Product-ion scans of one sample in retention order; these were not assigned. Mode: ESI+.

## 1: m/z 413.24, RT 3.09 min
413.26 <100>; 351.20 <38>; 301.14 <36>; 391.35 <34>; 367.44 <32>; 338.92 <27>; 195.11 <26>; 129.10 <25>; 303.18 <25>; 344.71 <21>; 367.13 <20>; 304.99 <18>; 347.85 <14>; 413.16 <14>; 217.08 <14>; 367.09 <13>; 370.41 <12>; 366.48 <8>

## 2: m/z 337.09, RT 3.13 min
337.11 <100>; 122.71 <16>; 224.12 <16>; 187.56 <13>; 276.57 <11>; 247.90 <10>; 244.96 <10>; 235.01 <10>; 294.10 <10>; 333.60 <10>; 296.06 <9>; 332.21 <9>; 82.80 <8>; 315.71 <8>; 335.20 <7>; 330.91 <6>; 289.40 <5>; 261.83 <2>

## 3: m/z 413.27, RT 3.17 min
413.26 <100>; 314.06 <37>; 386.98 <34>; 411.00 <30>; 260.09 <29>; 411.49 <28>; 323.22 <26>; 185.05 <23>; 378.25 <23>; 303.23 <23>; 388.26 <22>; 411.31 <21>; 413.33 <19>; 413.19 <19>; 237.69 <10>; 237.74 <6>

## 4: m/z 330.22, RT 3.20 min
330.23 <100>; 316.14 <56>; 297.07 <39>; 308.24 <37>; 235.03 <36>; 296.24 <34>; 268.96 <29>; 131.01 <28>; 287.87 <27>; 98.25 <24>; 214.98 <24>; 313.19 <24>; 328.16 <21>; 330.29 <21>; 169.35 <19>; 327.91 <14>; 312.04 <10>; 269.00 <6>

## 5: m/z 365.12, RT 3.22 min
365.13 <100>; 365.18 <10>; 298.10 <10>; 356.93 <9>; 124.35 <8>; 267.57 <7>; 281.31 <7>; 320.07 <7>; 293.14 <7>; 285.28 <6>; 303.11 <6>; 121.04 <6>; 258.10 <6>; 278.41 <6>; 281.12 <5>; 196.29 <5>; 101.92 <5>; 363.21 <4>; 365.23 <3>; 199.91 <3>

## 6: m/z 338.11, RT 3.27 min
331.22 <100>; 212.53 <98>; 338.11 <98>; 115.73 <96>; 285.22 <94>; 125.75 <90>; 321.20 <79>; 201.69 <75>; 275.08 <73>; 281.09 <73>; 197.10 <69>; 338.34 <54>; 337.95 <23>

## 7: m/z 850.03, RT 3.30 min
808.00 <100>; 850.03 <32>; 221.95 <29>; 469.14 <28>; 391.94 <27>; 676.00 <26>; 258.96 <24>; 324.93 <24>; 733.01 <24>; 302.28 <23>; 576.05 <22>; 339.93 <21>; 666.67 <21>; 411.94 <21>; 586.39 <21>; 245.01 <20>; 359.03 <20>; 390.97 <20>; 406.72 <20>; 809.96 <20>; 576.87 <19>; 319.95 <18>; 472.94 <18>; 229.97 <18>; 261.71 <18>; 293.37 <18>; 650.11 <17>; 276.85 <16>

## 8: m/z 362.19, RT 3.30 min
105.04 <100>; 318.15 <93>; 165.40 <70>; 297.23 <67>; 339.22 <67>; 250.16 <65>; 360.01 <65>; 314.99 <63>; 163.08 <60>; 269.49 <60>; 76.75 <58>; 317.95 <46>; 78.76 <11>

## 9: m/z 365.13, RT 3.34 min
365.13 <100>; 309.45 <13>; 330.90 <11>; 307.18 <10>; 283.52 <10>; 363.18 <10>; 124.38 <9>; 263.01 <9>; 274.10 <9>; 194.87 <6>; 281.05 <6>; 315.18 <6>; 252.12 <5>; 127.54 <2>

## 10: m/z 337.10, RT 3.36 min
337.11 <100>; 335.18 <18>; 208.28 <13>; 310.74 <11>; 240.09 <11>; 316.29 <10>; 169.72 <10>; 198.47 <9>; 295.89 <9>; 105.04 <9>; 275.10 <9>; 327.03 <8>; 259.08 <8>; 235.16 <7>; 291.64 <7>; 215.08 <6>; 336.95 <5>; 279.19 <5>; 334.36 <4>; 335.22 <3>; 204.32 <3>; 285.17 <3>

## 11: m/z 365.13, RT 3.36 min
365.14 <100>; 168.10 <15>; 274.44 <11>; 350.29 <11>; 323.08 <10>; 321.12 <10>; 342.25 <9>; 289.28 <7>; 233.08 <7>; 318.92 <7>; 345.25 <3>; 361.03 <1>

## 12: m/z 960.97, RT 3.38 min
951.54 <100>; 941.49 <78>; 790.00 <72>; 382.07 <70>; 923.41 <65>; 132.98 <64>; 327.86 <64>; 528.97 <62>; 958.02 <61>; 940.96 <59>; 157.09 <57>; 272.03 <57>; 901.98 <55>; 389.03 <54>; 917.23 <54>; 412.04 <52>; 674.16 <52>; 331.95 <51>; 535.75 <51>; 528.83 <46>; 768.79 <46>; 825.96 <46>; 960.97 <46>; 751.49 <42>; 508.77 <41>; 957.97 <39>; 338.10 <36>; 481.22 <36>

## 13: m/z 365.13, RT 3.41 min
365.13 <100>; 283.90 <13>; 299.12 <13>; 309.95 <13>; 257.81 <12>; 298.44 <11>; 294.07 <11>; 251.94 <10>; 253.14 <10>; 281.08 <9>; 311.19 <9>; 325.06 <8>; 173.06 <8>; 254.50 <8>; 87.10 <7>; 181.16 <6>; 365.31 <6>; 152.23 <6>; 319.17 <6>; 305.14 <5>; 299.18 <5>; 251.13 <5>; 268.32 <4>; 307.24 <4>; 200.58 <4>; 351.74 <4>; 194.85 <3>; 183.00 <2>

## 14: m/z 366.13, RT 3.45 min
366.14 <100>; 333.09 <28>; 365.92 <26>; 231.41 <25>; 128.88 <22>; 257.54 <22>; 226.01 <21>; 272.51 <20>; 300.58 <20>; 280.83 <19>; 164.92 <19>; 104.97 <18>; 351.33 <17>; 364.15 <17>; 356.57 <17>; 296.07 <16>; 325.17 <16>; 366.18 <16>; 195.03 <16>; 353.11 <16>; 211.06 <15>; 248.14 <15>; 312.07 <15>; 232.01 <14>; 257.24 <14>; 200.95 <14>; 313.20 <12>; 160.08 <12>

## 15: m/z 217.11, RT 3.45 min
217.10 <100>; 119.00 <36>; 174.04 <34>; 85.22 <31>; 192.94 <27>; 182.81 <26>; 174.97 <24>; 156.01 <24>; 196.01 <24>; 194.94 <22>; 198.00 <22>; 138.95 <21>; 199.14 <14>; 91.05 <4>

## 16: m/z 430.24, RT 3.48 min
430.24 <100>; 428.28 <43>; 205.00 <42>; 224.02 <39>; 427.59 <39>; 124.13 <38>; 217.13 <38>; 428.60 <38>; 332.96 <37>; 180.96 <35>; 256.89 <35>; 356.23 <35>; 416.23 <34>; 428.21 <34>; 359.05 <32>; 411.35 <30>; 158.97 <30>; 192.87 <29>; 156.95 <28>; 216.12 <25>; 383.17 <25>; 218.30 <24>; 253.78 <24>; 406.97 <23>; 417.62 <22>; 331.95 <21>; 373.83 <21>; 256.82 <17>

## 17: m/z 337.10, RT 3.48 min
337.10 <100>; 292.90 <21>; 132.19 <17>; 193.09 <17>; 243.08 <16>; 261.09 <16>; 335.18 <16>; 251.04 <15>; 279.18 <15>; 290.90 <15>; 233.17 <14>; 76.45 <13>; 237.06 <13>; 286.20 <12>; 202.76 <11>; 233.67 <9>; 291.23 <9>; 232.94 <9>; 150.73 <7>

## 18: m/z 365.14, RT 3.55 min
365.14 <100>; 365.19 <11>; 284.71 <11>; 280.29 <10>; 350.26 <8>; 342.82 <7>; 363.17 <7>; 337.90 <7>; 365.08 <6>; 365.42 <6>; 211.04 <5>; 327.01 <4>; 297.95 <3>; 365.38 <3>; 310.47 <3>; 154.44 <2>; 198.21 <2>

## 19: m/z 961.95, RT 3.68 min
959.97 <100>; 960.02 <33>; 741.35 <31>; 881.12 <31>; 950.01 <29>; 958.86 <28>; 906.05 <28>; 961.92 <27>; 877.41 <25>; 778.76 <24>; 790.66 <24>; 959.44 <24>; 713.94 <23>; 751.86 <15>; 835.32 <15>; 311.19 <13>; 694.73 <13>; 913.11 <6>; 148.47 <3>

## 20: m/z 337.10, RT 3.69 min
337.10 <100>; 317.20 <15>; 240.23 <14>; 283.63 <14>; 318.84 <14>; 79.47 <13>; 271.87 <13>; 335.16 <13>; 336.95 <13>; 195.87 <12>; 337.16 <12>; 337.24 <12>; 270.73 <11>; 329.87 <9>; 288.11 <7>; 335.22 <7>; 336.81 <6>; 297.13 <5>; 326.95 <4>

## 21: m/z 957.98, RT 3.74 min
341.92 <100>; 941.51 <87>; 943.90 <82>; 688.98 <73>; 706.98 <73>; 418.92 <71>; 360.89 <67>; 570.99 <67>; 957.99 <67>; 589.99 <65>; 738.57 <64>; 733.65 <62>; 835.79 <62>; 922.03 <56>; 695.94 <53>; 805.94 <51>; 898.98 <47>; 714.99 <44>; 872.05 <44>; 742.94 <42>; 375.97 <35>; 572.88 <18>; 539.89 <16>

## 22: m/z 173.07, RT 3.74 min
173.08 <100>; 171.06 <58>; 156.96 <32>; 173.16 <30>; 171.11 <25>; 150.01 <24>; 115.04 <24>

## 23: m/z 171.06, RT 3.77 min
162.94 <100>; 134.94 <86>; 145.10 <73>; 169.09 <72>; 103.15 <69>; 171.07 <67>; 130.01 <66>; 153.10 <52>; 171.13 <52>; 132.88 <45>

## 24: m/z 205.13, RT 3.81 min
178.12 <100>; 205.13 <86>; 145.93 <34>; 78.41 <33>; 186.96 <33>; 204.94 <32>; 205.06 <32>; 192.88 <29>; 163.94 <27>; 91.02 <24>; 109.03 <24>; 107.06 <23>; 186.01 <21>; 110.69 <14>; 109.87 <14>; 191.58 <7>; 160.85 <6>

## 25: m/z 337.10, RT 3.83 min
337.10 <100>; 182.19 <13>; 237.11 <13>; 172.03 <12>; 319.28 <12>; 113.36 <11>; 263.00 <10>; 336.90 <10>; 337.20 <10>; 296.91 <9>; 241.27 <8>; 335.20 <5>; 282.41 <4>

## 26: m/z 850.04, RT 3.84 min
808.01 <100>; 850.05 <54>; 757.90 <30>; 663.84 <27>; 737.73 <27>; 726.75 <26>; 790.27 <26>; 737.38 <24>; 568.32 <24>; 763.41 <24>; 792.70 <24>; 719.88 <23>; 365.12 <22>; 469.03 <22>; 624.79 <20>; 432.75 <20>; 497.99 <20>; 583.06 <20>; 642.22 <20>; 789.99 <18>; 437.27 <17>; 439.26 <17>; 750.03 <16>; 807.91 <16>; 655.94 <15>; 846.23 <15>; 506.78 <14>; 762.91 <14>

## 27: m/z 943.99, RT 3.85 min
943.99 <100>; 677.39 <14>; 799.49 <14>; 135.10 <13>; 928.23 <12>; 234.97 <11>; 427.09 <11>; 944.14 <10>; 365.60 <8>; 616.83 <7>; 809.78 <7>; 922.98 <7>; 852.25 <7>; 468.73 <6>; 607.57 <6>; 90.74 <5>; 665.62 <5>; 930.41 <5>; 807.38 <5>; 250.92 <3>; 701.50 <1>; 380.35 <1>

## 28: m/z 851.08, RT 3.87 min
808.00 <100>; 737.98 <97>; 261.15 <94>; 153.07 <82>; 676.02 <82>; 808.98 <79>; 728.42 <71>; 570.91 <69>; 675.98 <69>; 337.10 <68>; 475.23 <65>; 389.58 <63>; 809.02 <58>; 673.83 <56>; 677.89 <55>; 820.04 <53>; 537.01 <52>; 639.11 <52>; 569.90 <50>; 851.04 <50>; 320.92 <45>; 752.81 <45>; 848.63 <45>; 683.19 <44>; 808.20 <42>; 300.84 <39>; 360.03 <39>; 479.09 <37>

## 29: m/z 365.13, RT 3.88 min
365.14 <100>; 257.50 <13>; 307.27 <12>; 302.05 <11>; 176.14 <9>; 187.02 <9>; 337.65 <8>; 105.03 <8>; 162.98 <8>; 295.49 <8>; 166.52 <7>; 180.48 <7>; 251.23 <7>; 365.20 <7>; 218.72 <6>; 232.97 <5>; 341.26 <5>; 245.10 <4>; 259.88 <4>; 334.65 <3>; 245.53 <3>; 365.25 <3>; 340.06 <2>

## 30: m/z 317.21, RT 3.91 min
149.06 <100>; 278.05 <55>; 251.19 <49>; 212.92 <48>; 270.93 <48>; 270.10 <44>; 285.49 <38>; 214.89 <36>; 83.35 <35>; 123.12 <30>; 315.18 <26>; 139.94 <22>; 203.04 <20>; 142.44 <13>; 109.10 <5>

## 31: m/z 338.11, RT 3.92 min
338.10 <100>; 146.64 <63>; 125.72 <60>; 338.36 <56>; 223.93 <54>; 156.75 <53>; 159.68 <51>; 125.62 <41>; 338.22 <41>; 281.57 <36>; 287.00 <36>; 302.71 <36>; 338.27 <36>; 219.02 <35>; 256.95 <33>; 337.74 <32>; 338.33 <32>; 243.12 <29>; 130.48 <22>

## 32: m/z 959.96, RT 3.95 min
959.97 <100>; 281.84 <38>; 774.17 <37>; 374.85 <36>; 600.71 <34>; 713.95 <31>; 845.29 <31>; 957.98 <31>; 510.94 <30>; 754.68 <30>; 856.08 <30>; 865.93 <29>; 613.08 <28>; 236.97 <27>; 598.16 <27>; 602.92 <27>; 727.32 <27>; 767.94 <27>; 195.09 <26>; 564.88 <24>; 730.71 <24>; 873.35 <24>; 960.33 <23>; 883.85 <22>; 939.10 <21>; 467.92 <18>; 503.14 <18>; 771.16 <18>

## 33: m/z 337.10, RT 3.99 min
337.10 <100>; 226.11 <15>; 232.35 <10>; 337.15 <10>; 274.68 <9>; 74.83 <9>; 184.88 <9>; 275.98 <9>; 323.19 <8>; 123.12 <8>; 319.68 <8>; 98.98 <8>; 252.55 <7>; 313.87 <7>; 335.19 <7>; 278.94 <7>; 307.42 <7>; 113.46 <6>; 283.86 <6>; 242.97 <6>; 289.21 <6>; 220.37 <6>; 202.37 <5>; 300.34 <5>; 335.23 <5>; 263.00 <5>; 285.60 <5>; 211.03 <5>

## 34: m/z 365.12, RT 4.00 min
365.14 <100>; 122.36 <13>; 243.11 <11>; 241.11 <11>; 200.90 <9>; 290.92 <9>; 251.16 <9>; 365.08 <8>; 365.20 <8>; 277.71 <8>; 184.90 <7>; 312.08 <7>; 130.45 <7>; 347.38 <7>; 104.07 <6>; 322.29 <6>; 364.96 <6>; 327.22 <6>; 174.30 <6>; 233.44 <6>; 360.49 <6>; 229.08 <5>; 365.33 <4>; 365.42 <4>; 312.86 <4>; 201.33 <2>; 285.07 <2>; 350.63 <2>

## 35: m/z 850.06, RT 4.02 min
808.01 <100>; 850.05 <80>; 676.00 <42>; 304.07 <25>; 400.29 <25>; 845.99 <25>; 807.88 <23>; 496.08 <21>; 776.75 <21>; 677.86 <21>; 748.18 <20>; 693.02 <19>; 755.21 <17>; 809.03 <17>; 530.74 <16>; 765.17 <16>; 660.16 <15>; 808.97 <15>; 544.05 <14>; 792.05 <14>; 850.24 <14>; 728.95 <13>; 755.87 <13>; 810.03 <13>; 803.30 <11>; 619.84 <10>; 811.42 <8>; 279.27 <7>

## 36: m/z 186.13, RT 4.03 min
163.12 <100>; 145.10 <72>; 181.12 <40>; 186.09 <40>; 149.13 <36>; 186.14 <32>; 116.97 <32>; 145.13 <25>; 84.84 <20>; 127.09 <13>; 82.00 <11>; 166.95 <8>

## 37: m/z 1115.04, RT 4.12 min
194.04 <100>; 838.41 <77>; 135.14 <48>; 197.12 <46>; 583.04 <43>; 777.49 <43>; 690.47 <41>; 1115.08 <38>; 951.85 <37>; 1037.97 <36>; 419.34 <35>; 428.76 <34>; 1020.94 <31>; 1056.78 <31>; 943.99 <30>; 1114.69 <29>; 715.98 <28>; 805.10 <25>; 863.33 <24>; 653.98 <22>; 867.99 <22>; 1023.92 <22>; 925.53 <21>; 832.49 <20>; 195.59 <14>; 1059.26 <10>; 444.97 <5>

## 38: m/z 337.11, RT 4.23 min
337.10 <100>; 194.00 <14>; 285.46 <12>; 180.95 <11>; 178.99 <11>; 337.25 <11>; 111.33 <10>; 267.19 <7>; 199.50 <7>; 295.11 <7>; 337.16 <4>; 334.91 <2>; 296.87 <1>

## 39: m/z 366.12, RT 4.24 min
366.14 <100>; 168.50 <52>; 187.01 <48>; 277.15 <47>; 279.65 <45>; 77.04 <42>; 197.40 <42>; 313.76 <41>; 246.32 <39>; 199.91 <35>; 208.70 <34>; 277.88 <32>; 361.34 <32>; 341.23 <31>; 363.25 <27>; 131.49 <26>; 365.92 <23>; 366.06 <22>; 362.86 <17>; 363.28 <15>; 352.37 <12>

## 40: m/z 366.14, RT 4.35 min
366.14 <100>; 243.11 <68>; 321.27 <67>; 80.94 <58>; 305.01 <53>; 168.73 <50>; 197.80 <50>; 331.16 <46>; 251.22 <45>; 249.69 <40>; 327.22 <38>; 362.49 <36>; 141.65 <33>

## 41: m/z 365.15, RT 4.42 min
365.13 <100>; 347.95 <12>; 169.01 <12>; 365.25 <12>; 219.90 <12>; 89.55 <11>; 316.25 <11>; 288.53 <10>; 326.02 <10>; 93.65 <10>; 94.41 <10>; 228.80 <9>; 317.71 <9>; 321.12 <9>; 104.72 <9>; 326.21 <9>; 199.11 <8>; 313.20 <8>; 297.56 <8>; 363.13 <8>; 364.82 <8>; 180.34 <7>; 307.77 <7>; 311.09 <7>; 297.90 <7>; 362.71 <7>; 309.17 <6>; 318.90 <6>

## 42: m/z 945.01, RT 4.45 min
795.25 <100>; 264.98 <94>; 590.11 <87>; 616.79 <83>; 261.10 <81>; 639.86 <81>; 388.92 <79>; 560.79 <69>; 831.83 <69>; 257.75 <65>; 945.00 <63>; 404.81 <58>; 480.80 <58>; 673.89 <58>; 338.88 <54>; 794.23 <50>; 939.29 <50>; 670.68 <46>; 831.96 <46>; 931.54 <42>; 280.12 <38>; 445.17 <38>; 838.81 <38>; 291.96 <33>; 814.43 <33>; 929.93 <25>; 818.43 <23>

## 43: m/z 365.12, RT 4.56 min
365.14 <100>; 208.38 <14>; 195.08 <14>; 258.21 <13>; 152.32 <12>; 270.16 <12>; 236.10 <12>; 316.44 <12>; 307.25 <11>; 362.37 <11>; 188.92 <11>; 365.25 <11>; 238.90 <11>; 283.11 <10>; 302.98 <10>; 360.08 <10>; 104.98 <9>; 337.91 <9>; 272.63 <9>; 328.25 <8>; 259.60 <8>; 362.49 <7>; 365.44 <7>; 153.64 <7>; 92.45 <7>; 365.28 <7>; 156.66 <6>; 319.57 <5>

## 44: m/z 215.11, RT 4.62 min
215.04 <100>; 97.53 <85>; 170.59 <81>; 167.15 <69>; 195.13 <69>; 157.66 <63>; 213.18 <61>; 215.08 <58>; 107.08 <55>; 173.08 <45>; 137.14 <42>

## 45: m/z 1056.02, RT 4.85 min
944.00 <100>; 617.93 <27>; 267.05 <25>; 135.07 <25>; 711.05 <23>; 1003.83 <22>; 699.02 <21>; 137.11 <16>; 882.04 <16>; 945.53 <15>; 433.94 <15>; 911.00 <15>; 384.95 <14>; 806.93 <14>; 944.99 <14>; 453.12 <13>; 996.44 <12>; 602.42 <10>; 518.28 <9>; 945.20 <9>; 951.82 <9>; 927.11 <6>; 141.50 <3>; 476.61 <3>; 459.81 <3>

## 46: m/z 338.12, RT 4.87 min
338.11 <100>; 224.92 <27>; 323.35 <27>; 212.20 <24>; 253.02 <22>; 298.10 <22>; 158.98 <20>; 332.92 <18>; 289.94 <18>; 283.25 <17>; 336.23 <15>; 297.01 <13>; 219.39 <8>; 227.89 <7>; 337.78 <7>

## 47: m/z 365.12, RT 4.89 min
365.14 <100>; 365.19 <10>; 353.54 <10>; 220.43 <10>; 363.24 <9>; 313.00 <8>; 297.13 <8>; 179.28 <8>; 168.10 <7>; 339.21 <7>; 133.19 <7>; 129.06 <6>; 341.29 <6>; 142.79 <6>; 243.11 <6>; 316.18 <6>; 191.18 <5>; 247.79 <5>; 362.76 <3>; 191.43 <3>; 119.28 <2>; 365.44 <2>; 261.00 <2>

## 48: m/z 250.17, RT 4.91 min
250.18 <100>; 229.02 <13>; 211.99 <12>; 216.86 <12>; 168.95 <11>; 175.92 <11>; 199.03 <11>; 107.73 <11>; 246.17 <11>; 193.08 <10>; 250.12 <10>; 99.99 <10>; 221.08 <10>; 111.08 <9>; 144.01 <9>; 250.22 <9>; 153.11 <9>; 205.38 <9>; 229.99 <9>; 107.18 <8>; 217.12 <8>; 209.62 <8>; 227.96 <7>; 238.03 <6>; 190.80 <6>; 250.37 <6>; 249.86 <5>; 231.54 <5>

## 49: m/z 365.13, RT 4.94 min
365.13 <100>; 282.90 <12>; 345.22 <12>; 158.97 <11>; 243.09 <11>; 136.05 <11>; 357.15 <10>; 244.91 <9>; 218.90 <9>; 365.21 <9>; 365.28 <9>; 322.04 <8>; 322.98 <8>; 226.96 <8>; 250.51 <8>; 130.40 <5>; 337.60 <5>; 249.07 <2>

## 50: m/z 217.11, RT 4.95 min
217.11 <100>; 215.09 <47>; 176.10 <44>; 163.70 <38>; 197.02 <33>; 217.13 <20>; 193.05 <10>; 129.33 <8>

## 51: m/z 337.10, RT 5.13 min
337.10 <100>; 102.71 <13>; 120.33 <12>; 321.96 <12>; 314.93 <10>; 315.53 <10>; 316.08 <10>; 236.98 <9>; 295.18 <8>; 117.00 <8>; 223.09 <7>; 296.04 <6>; 295.89 <5>; 334.37 <5>; 126.23 <5>; 337.19 <2>; 243.30 <1>

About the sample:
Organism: Homo sapiens
Instrument: maXis
Material: skin swab
Title: 3D molecular analysis of skin surface -man -Woman. MS/MS Data
Repository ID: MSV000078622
